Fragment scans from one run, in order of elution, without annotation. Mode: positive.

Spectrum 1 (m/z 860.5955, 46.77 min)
184.0435 16
285.0077 16
480.2595 14
518.5818 100
527.4504 13
531.4072 14
600.5963 43
616.5416 45
624.2585 14
642.6923 57
657.3058 17
675.6998 20
676.6923 16
698.7249 21
700.4756 13
717.8112 21
724.5538 15
743.4751 24
801.6534 23
802.4122 25
842.7260 74
843.6746 40

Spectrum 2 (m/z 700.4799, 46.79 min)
146.9799 100
184.0709 14
495.4339 47
517.4158 80
641.4066 61
700.4796 37

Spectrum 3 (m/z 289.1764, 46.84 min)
106.1096 10
107.1445 8
139.0282 6
149.1871 4
176.9862 17
205.1677 5
211.0332 4
213.0939 9
219.0172 8
225.2825 4
227.2570 15
243.0828 13
245.1848 6
246.9665 7
253.2354 8
257.0759 11
265.7388 13
271.1949 100

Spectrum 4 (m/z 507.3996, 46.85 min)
211.0474 8
225.0494 6
241.0580 7
250.2065 20
271.0241 12
285.0091 16
307.3781 29
314.9487 9
342.2793 15
379.3795 14
409.3161 20
423.2319 13
447.3869 20
448.4198 10
449.5309 7
451.2249 30
465.0861 28
471.3871 28
477.4202 13
489.5479 100
491.7769 12
498.0320 18

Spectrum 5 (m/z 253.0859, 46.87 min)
95.0842 11
98.9832 7
108.9251 67
109.1001 7
116.9665 52
123.1150 6
126.9353 16
132.9614 27
139.1083 5
150.9534 17
150.9715 6
168.9816 100
192.9997 12
193.1320 5
195.0332 53
196.1667 7
211.0285 7
217.1906 5
229.9181 4
235.1422 7
235.1616 7
235.2011 5

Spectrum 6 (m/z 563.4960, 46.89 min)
93.0687 17
95.0844 100
97.1000 38
105.0323 5
107.0841 17
109.0998 62
111.1153 18
121.0995 47
123.1152 25
135.1149 43
137.1305 13
149.1303 16
151.1460 6
153.1250 6
163.1464 6
233.2234 6
239.2327 6
251.2335 9
264.9603 7
391.4077 16
409.4174 6
563.4971 20

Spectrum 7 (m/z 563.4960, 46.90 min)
123.1276 7
135.0729 6
151.1314 8
221.1904 8
233.1867 13
237.2523 6
239.1546 35
247.2745 8
251.2049 57
275.1455 5
289.3083 7
307.2909 12
423.1722 31
424.1272 8
437.0386 5
489.4020 7
503.3914 5
507.3351 5
519.2159 6
528.5330 4
545.4949 100
546.5005 8

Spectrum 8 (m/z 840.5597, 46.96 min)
184.2034 14
287.0059 19
478.4846 10
536.3881 10
604.4451 11
655.7289 100
663.8486 8
681.4779 6
688.4053 7
700.7155 14
710.7274 8
739.5398 6
742.8583 7
749.5206 8
753.6012 8
765.5577 7
766.7427 21
781.6055 16
782.6598 27
822.5361 29
823.7212 25
827.1853 7

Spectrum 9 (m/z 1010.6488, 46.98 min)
488.7003 5
830.8044 19
848.7515 21
906.7316 6
917.3237 5
924.7329 7
947.4884 4
975.7947 5
978.7770 5
992.0989 9
992.8165 100
993.7217 5

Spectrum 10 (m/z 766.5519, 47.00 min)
183.9953 43
364.3103 7
403.3221 6
529.7222 6
582.4709 5
583.4810 13
625.5433 100
626.2001 6
668.5259 5
705.3760 5
707.5720 32
708.6492 14
748.6106 29
749.6002 45
758.1162 4

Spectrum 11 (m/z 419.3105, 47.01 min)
95.0841 5
109.0994 7
117.0685 8
123.1151 12
149.0213 100

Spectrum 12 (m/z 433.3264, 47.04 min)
208.9314 6
210.8397 9
318.9192 10
320.8621 100
322.9392 78

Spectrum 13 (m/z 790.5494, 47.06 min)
184.0600 92
199.2546 15
428.2498 13
448.3076 11
478.4055 14
483.5128 16
498.3597 9
524.4442 39
536.4370 15
550.2570 27
552.3809 11
605.7307 15
610.4501 10
649.6312 30
667.6531 28
688.3429 9
717.9243 9
731.6469 71
746.4392 11
747.5333 26
772.6376 100
773.5017 16

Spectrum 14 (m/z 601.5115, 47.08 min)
91.0532 7
93.0688 30
95.0844 61
97.1001 17
105.0687 6
107.0843 22
109.0999 41
119.0841 8
121.0997 28
123.1153 20
133.0995 8
135.1151 22
137.1307 9
147.1149 7
149.1303 11
161.1304 8
163.1461 18
239.2338 8
263.2336 6
265.2491 9
339.2848 12
601.5107 100

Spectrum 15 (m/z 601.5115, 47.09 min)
149.0201 8
161.1477 9
163.1184 9
173.1165 7
175.1559 6
177.0293 8
189.1353 7
239.1609 14
245.2752 8
247.2195 11
263.2203 19
265.2288 29
271.2805 14
289.2042 13
313.3392 10
319.2160 25
321.3119 7
339.2990 100
345.3123 55
527.6260 17
545.5764 11
583.6195 8

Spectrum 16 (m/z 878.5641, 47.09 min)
97.8897 4
106.8828 5
184.0707 100
201.7713 5
204.7922 5
219.8633 5
237.9495 4
286.9885 9
308.9380 5
323.9716 4
791.4481 14
793.4868 27

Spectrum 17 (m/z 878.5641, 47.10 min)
184.0757 26
287.0741 16
558.6328 6
618.6278 13
636.5418 6
641.6142 7
679.5311 19
695.8995 7
733.6272 7
740.7180 10
755.8660 7
773.6725 16
774.4546 8
791.5367 100
793.5707 58
800.7109 10
818.8185 10
819.7843 50
835.5930 16
860.7291 38
862.6057 16
865.6348 7

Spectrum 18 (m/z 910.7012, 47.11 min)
283.0477 7
284.0010 10
341.2292 5
433.3495 9
568.7218 4
585.3751 10
623.5228 5
625.3558 4
627.3190 9
628.6202 18
629.6204 7
648.5890 39
649.5946 44
650.5523 100
651.6289 23
823.6516 13
825.6283 5
851.7061 22
874.4570 5
892.5789 17
893.6349 12

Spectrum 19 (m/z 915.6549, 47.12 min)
469.4272 100
655.6843 5
856.5875 7
879.5117 5
897.6285 7

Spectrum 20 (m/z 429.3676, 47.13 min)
98.9831 10
149.0942 10
163.1096 18
165.0888 100
175.1094 7
177.0886 15
191.1040 16
205.1196 16
219.1350 9
233.1504 5
429.3670 8

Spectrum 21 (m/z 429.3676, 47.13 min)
163.0653 16
165.0427 100
175.0714 7
191.1244 7
201.1133 5
205.0737 23
219.1085 13
233.2262 7
289.3069 6
303.2334 5
317.2676 4
318.9086 25
359.3399 4
373.3630 4
385.3805 5
401.3641 29
411.3739 33

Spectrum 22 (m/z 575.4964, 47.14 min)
93.0688 12
95.0845 53
97.1001 22
107.0843 10
109.0999 39
111.1156 12
121.0997 38
123.1154 26
125.0944 5
135.1152 34
137.1308 13
149.1306 14
151.1462 5
163.1460 10
219.2084 8
237.2184 12
239.2341 5
247.2384 6
263.2332 5
265.2494 12
313.2693 10
575.4964 100

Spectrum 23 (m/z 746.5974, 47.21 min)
184.1128 100
223.1742 13
351.2943 6
363.1115 10
383.2351 20
390.3188 10
453.4530 16
458.3553 18
463.3244 24
478.3123 25
545.8973 16
573.4855 10
602.5607 21
648.7318 20
662.2909 7
685.6418 14
686.3252 12
687.5625 48
703.3861 9
704.0018 28
727.5160 28
728.6531 38

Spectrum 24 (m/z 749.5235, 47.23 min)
184.0152 100
313.3280 23
379.3804 11
464.6969 13
478.4019 16
508.3919 20
509.3231 11
525.5052 15
562.3003 9
574.6501 8
603.6176 9
608.7047 9
614.6431 9
660.2917 8
661.6528 9
689.7740 8
690.5608 12
691.7581 36
705.6420 12
707.8015 12
730.6509 20
731.6180 15

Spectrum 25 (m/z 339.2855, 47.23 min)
93.0688 5
95.0844 18
97.0637 3
97.1000 14
107.0842 6
109.0998 13
111.0791 3
111.1155 7
121.0996 16
123.1153 6
125.0945 3
135.1150 16
137.1306 2
139.1100 3
149.1304 9
151.1460 2
153.1254 2
163.1460 4
165.1615 2
247.2386 5
265.2489 6
339.2849 100

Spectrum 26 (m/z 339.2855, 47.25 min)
81.0927 8
95.1177 18
111.1357 6
135.1057 16
149.1934 16
153.1923 7
157.1760 5
167.1252 9
177.1965 7
195.2309 6
205.0912 4
223.2445 4
265.3160 100
321.3304 25

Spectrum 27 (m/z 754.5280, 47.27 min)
184.1077 100
222.0023 12
310.3156 13
335.3197 25
455.6802 20
470.3303 12
484.5138 13
485.3441 29
496.4649 17
511.4658 29
582.5403 20
655.7074 13
692.4821 18
694.4553 36
695.5814 100
711.5586 10
718.9399 11
722.4253 12
723.2908 19
725.4086 10
735.9462 37
736.6846 30

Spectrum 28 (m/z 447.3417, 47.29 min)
85.1071 7
99.1149 9
141.1109 53
289.1129 100
307.1699 16

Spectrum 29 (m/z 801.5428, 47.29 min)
182.0265 7
184.0607 62
203.2007 13
219.0992 100
483.5235 12
522.3762 11
643.0665 6
660.7039 30
669.5585 8
685.3783 5
723.5890 6
726.7729 11
728.4755 8
741.3190 14
742.4792 14
771.7393 8
783.8810 54
784.6497 51

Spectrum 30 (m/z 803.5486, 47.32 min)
184.0484 100
221.9330 12
309.0891 7
323.1649 7
477.2939 8
520.6049 8
547.3467 9
581.6702 15
601.5447 9
607.2302 8
608.9546 9
621.4769 8
639.3800 10
681.6519 12
702.5837 14
735.3977 22
740.5723 8
743.6017 23
744.6154 21
785.3301 77
785.9625 14
794.4923 28

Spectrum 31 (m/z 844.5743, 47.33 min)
184.0705 100
252.2652 10
255.2277 11
264.2649 66
282.2739 5
520.5015 5

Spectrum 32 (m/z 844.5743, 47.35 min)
184.0436 21
255.3193 10
264.2014 74
284.1621 9
490.4548 17
502.5776 73
513.4236 12
520.4973 100
521.1470 11
562.4912 15
564.2938 8
618.6754 9
645.5649 13
659.5956 81
741.5968 15
743.4697 7
757.4243 14
785.1647 13
786.2393 15
788.4265 15
825.7845 11
826.7156 48

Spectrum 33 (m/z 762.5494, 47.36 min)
135.1150 4
184.0708 100
185.0744 6
247.2387 5
265.2491 14
339.2848 35
603.5262 38
621.5365 38

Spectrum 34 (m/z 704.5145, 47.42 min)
184.1151 100
688.4724 5

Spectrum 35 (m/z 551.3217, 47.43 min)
383.1360 30
439.1971 100
495.2593 15

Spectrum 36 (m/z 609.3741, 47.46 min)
155.1839 33
165.0681 22
169.0993 52
171.2020 43
179.1792 58
213.2002 21
237.2093 33
251.1304 87
281.3242 62
305.0791 46
311.1736 100
343.0711 25
356.9908 30
428.9720 49
463.3624 51
508.4985 70
510.6668 64
528.6170 51
531.9160 46
549.6204 45
553.1953 83
591.4950 39

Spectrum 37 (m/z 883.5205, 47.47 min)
282.9729 63
601.5646 28
623.5245 100
641.5502 5

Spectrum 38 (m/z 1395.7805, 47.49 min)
388.1167 3
406.1272 2
534.1722 4
550.1666 9
552.1823 7
696.2225 17
697.2288 2
722.5442 10
723.5501 2
858.2767 2
876.2852 2
884.5963 18
885.5979 3
1087.6689 2
1233.7296 3
1249.7231 36
1250.7267 9
1395.7805 100

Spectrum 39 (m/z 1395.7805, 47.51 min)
550.3104 6
696.3047 25
884.7189 23
885.7034 6
1249.8667 100
1250.8352 49

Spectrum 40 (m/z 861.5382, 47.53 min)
184.0710 6
506.3289 5
520.5339 20
602.6737 14
652.5721 5
677.7687 13
682.5996 7
690.6606 7
700.6908 13
716.9053 4
723.5542 7
775.7429 14
777.5858 8
806.5115 6
830.6591 5
844.6288 100
845.7683 10

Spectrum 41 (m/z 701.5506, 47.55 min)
184.0069 100
185.0530 15
372.3301 5
468.4793 4
519.6022 5
524.3420 4
641.5229 6
643.5130 23
646.1961 4
674.2407 7
684.6776 17

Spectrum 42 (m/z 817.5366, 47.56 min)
163.1095 5
184.0708 81
185.0752 11
189.8536 5
198.9716 21
219.1712 100
278.8278 4
283.0153 24
327.2480 9
328.2566 10
475.8651 4
708.8028 5
758.7144 4

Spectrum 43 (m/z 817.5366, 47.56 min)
184.0426 19
198.9481 20
219.1994 14
264.8692 10
283.0094 39
445.3532 12
449.4944 8
459.2154 9
534.1963 11
535.6211 63
562.3420 9
563.3206 14
598.4246 10
632.5779 12
634.3435 8
704.6014 14
725.4287 9
744.5789 16
757.5431 13
758.7087 53
799.5637 33
817.5281 100

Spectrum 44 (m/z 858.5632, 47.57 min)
183.9938 57
208.1229 5
283.0440 26
474.5189 4
544.4983 4
556.1671 5
575.5736 9
598.5455 100
603.3465 6
604.3278 4
615.6512 5
631.3928 12
659.5388 51
673.6121 12
697.4692 19
702.6334 5
814.5386 6
840.6838 40
841.6158 14
842.3168 4

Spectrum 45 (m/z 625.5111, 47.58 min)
91.0531 66
93.0688 60
95.0844 100
97.1001 35
105.0686 56
107.0841 37
109.0998 71
117.0683 31
119.0841 74
121.0996 71
123.1152 25
129.0685 17
131.0838 44
133.0994 46
135.1150 38
145.0996 28
147.1147 18
149.1300 20
203.1765 27
339.2848 87
341.3005 65
625.5099 64

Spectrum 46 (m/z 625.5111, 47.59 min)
201.1783 4
227.1313 5
269.2538 8
339.2707 100
341.2646 66
569.7239 5

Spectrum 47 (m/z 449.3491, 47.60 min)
99.1218 11
141.0514 49
142.1569 44
143.0954 17
148.9779 7
150.0714 4
289.2024 39
290.1757 100
291.2289 88
307.2539 6
308.1810 17
309.2561 22
313.2231 4
391.3320 6
393.1972 4

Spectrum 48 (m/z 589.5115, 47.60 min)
93.0688 10
95.0844 58
97.1000 31
107.0842 11
109.0999 36
111.0789 4
111.1155 16
121.0996 44
123.1152 16
135.1150 42
137.1306 12
149.1304 22
151.1461 9
153.1252 6
163.1460 9
165.1620 5
177.1610 4
233.2231 10
247.2383 8
251.2336 21
265.2490 20
589.5103 100

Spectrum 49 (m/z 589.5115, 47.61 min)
135.1212 12
149.0165 17
151.1479 8
153.0575 5
163.0654 8
177.1685 7
233.1373 11
247.3024 27
251.2776 82
252.1926 7
265.2143 100
279.3185 11
307.2629 17
321.2438 32
339.3459 6
497.5983 6
515.5694 36
516.5182 7
531.2749 7
546.3079 6
571.3486 32
572.4877 7

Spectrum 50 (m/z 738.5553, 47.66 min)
184.0280 100
211.0094 12
265.3262 64
269.3320 11
285.3167 13
303.2678 42
321.3250 72
322.0602 12
401.1345 37
419.2472 38
475.3972 27
483.3617 14
530.4453 21
603.7615 63
629.8678 17
640.7269 14
679.5623 19
680.5535 11
683.5244 12
695.1644 11
720.5481 32
721.6409 16

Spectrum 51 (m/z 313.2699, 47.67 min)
91.0532 1
95.0844 12
97.1000 4
101.0584 1
103.0740 2
109.0998 8
111.0426 1
111.1154 1
117.0895 1
123.1152 5
129.0527 1
135.1150 1
137.1306 2
151.1461 1
183.0991 1
221.2229 1
239.2334 4
257.2440 12
313.2695 100

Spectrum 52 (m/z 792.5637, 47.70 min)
184.0672 94
437.2339 16
463.2509 63
524.3309 28
543.6805 11
561.5168 11
574.8694 11
589.6609 13
602.3185 15
604.6909 11
609.4183 21
651.6490 18
655.4333 12
705.4777 14
716.5120 13
731.2316 13
733.5432 100
749.5619 32
760.3549 12
762.7542 24
774.6257 47
775.6720 28

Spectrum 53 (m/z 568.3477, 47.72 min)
312.3462 9
326.1903 5
428.2876 9
439.3839 5
463.3733 6
482.4520 6
508.4777 6
531.5240 8
533.4072 4
537.6932 9
538.3392 6
550.3633 100
551.4213 79
559.3446 4
559.9790 11

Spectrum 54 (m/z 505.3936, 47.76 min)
225.1158 20
259.0372 9
313.1876 7
398.1866 9
420.7912 20
429.3519 13
430.4691 5
445.2028 31
447.1380 19
459.4814 19
462.3242 4
469.7267 13
487.4697 100
488.2864 41
505.3980 66

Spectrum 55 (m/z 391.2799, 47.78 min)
89.0783 85
121.1626 32
137.1508 18
149.1543 100
169.0830 45
195.1266 58
233.1836 43
279.3249 84
289.2464 33
355.4408 51
373.2783 52
374.4307 50

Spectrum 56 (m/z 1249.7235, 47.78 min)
388.1164 2
730.2250 1
884.5954 19
885.5957 2
1046.6453 8
1249.7223 100

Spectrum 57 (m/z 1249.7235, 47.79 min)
730.3568 6
884.7334 100
885.6998 27
1046.7849 70
1047.7794 24

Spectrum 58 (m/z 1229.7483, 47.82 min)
264.2777 17
499.3957 41
611.4104 15
626.6426 37
724.7074 12
769.6049 29
807.7678 34
811.6224 27
838.0613 18
863.6312 74
872.3315 12
908.5408 27
969.7788 29
1026.6537 17
1066.3364 11
1067.6226 21
1082.9612 12
1098.4637 69
1169.8167 65
1173.9484 49
1178.4873 52
1211.6633 100

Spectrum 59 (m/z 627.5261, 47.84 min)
149.1474 8
161.1189 8
163.1986 12
173.1468 6
177.1599 14
189.1185 19
213.2573 6
241.2211 7
247.2163 8
261.1201 7
265.3068 44
271.3204 8
303.2034 8
321.3290 27
339.3560 22
341.3877 16
342.6896 7
345.2391 100
347.2037 6
435.7516 5
553.5959 15
571.5510 10

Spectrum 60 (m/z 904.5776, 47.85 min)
286.9886 80
437.2663 10
562.4653 8
607.4695 17
642.4872 9
648.8223 10
686.4504 21
700.5383 9
705.6990 9
721.3993 11
746.8899 14
757.7139 14
778.3020 10
805.6185 8
817.8251 8
819.6975 100
845.7473 16
858.3197 26
869.0485 10
885.9503 35
886.6741 52
887.8058 30

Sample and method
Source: Homo sapiens
Acquired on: LTQ Orbitrap Velos
Preparation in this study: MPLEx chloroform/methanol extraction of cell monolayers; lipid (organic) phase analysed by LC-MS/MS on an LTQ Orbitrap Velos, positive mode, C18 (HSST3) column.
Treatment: mock infection
Method: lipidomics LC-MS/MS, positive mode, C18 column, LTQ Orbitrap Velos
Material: cultured lung cells, lipid extract
Extract: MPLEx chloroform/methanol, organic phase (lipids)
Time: 48 h
Strain: Calu-3
Project: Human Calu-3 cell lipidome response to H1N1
